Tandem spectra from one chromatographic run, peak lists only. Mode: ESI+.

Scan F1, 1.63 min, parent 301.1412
301.141   100; 263.157   5; 251.139   4; 187.201   5; 102.092   5; 95.891   4; 80.949   4; 65.000   4

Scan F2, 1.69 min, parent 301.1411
301.141   100; 137.948   5; 123.117   6; 102.091   14; 72.984   5

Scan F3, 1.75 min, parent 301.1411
301.141   100; 205.817   6; 102.091   14; 89.060   5; 73.883   5

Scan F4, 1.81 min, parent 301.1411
301.141   100; 149.135   5; 133.177   4; 124.993   5; 102.092   12

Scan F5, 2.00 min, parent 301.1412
301.141   100; 109.132   5; 102.091   7; 71.028   5

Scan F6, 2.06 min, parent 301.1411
301.141   100; 160.123   7; 102.092   17; 89.047   4; 81.105   5; 57.937   5

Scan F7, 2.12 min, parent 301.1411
301.142   100; 197.881   7; 143.022   6; 129.890   5; 102.091   14; 66.904   5; 54.899   4

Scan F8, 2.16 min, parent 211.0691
211.069   100; 192.101   10; 171.150   9; 151.039   12; 147.990   9; 143.997   12; 105.070   8; 100.076   7; 95.086   9; 88.953   19; 88.076   12; 84.960   14; 62.050   5; 57.070   6

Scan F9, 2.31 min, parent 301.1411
301.141   100; 250.228   6; 123.117   14; 102.092   54; 99.096   5

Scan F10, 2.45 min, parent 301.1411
301.141   100; 292.149   6; 123.117   12; 102.092   37; 94.096   5; 84.994   5; 84.868   6

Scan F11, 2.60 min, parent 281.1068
281.106   18; 150.027   19; 149.023   100; 123.079   18; 122.071   4; 57.070   5

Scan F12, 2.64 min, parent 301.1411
301.141   100; 235.385   6; 138.253   4; 102.091   22; 72.688   4

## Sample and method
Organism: Mitragyna speciosa
Instrument: Q Exactive Plus
This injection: method: positive mode, Q Exactive Plus; strain: red vein; material: leaf
Project: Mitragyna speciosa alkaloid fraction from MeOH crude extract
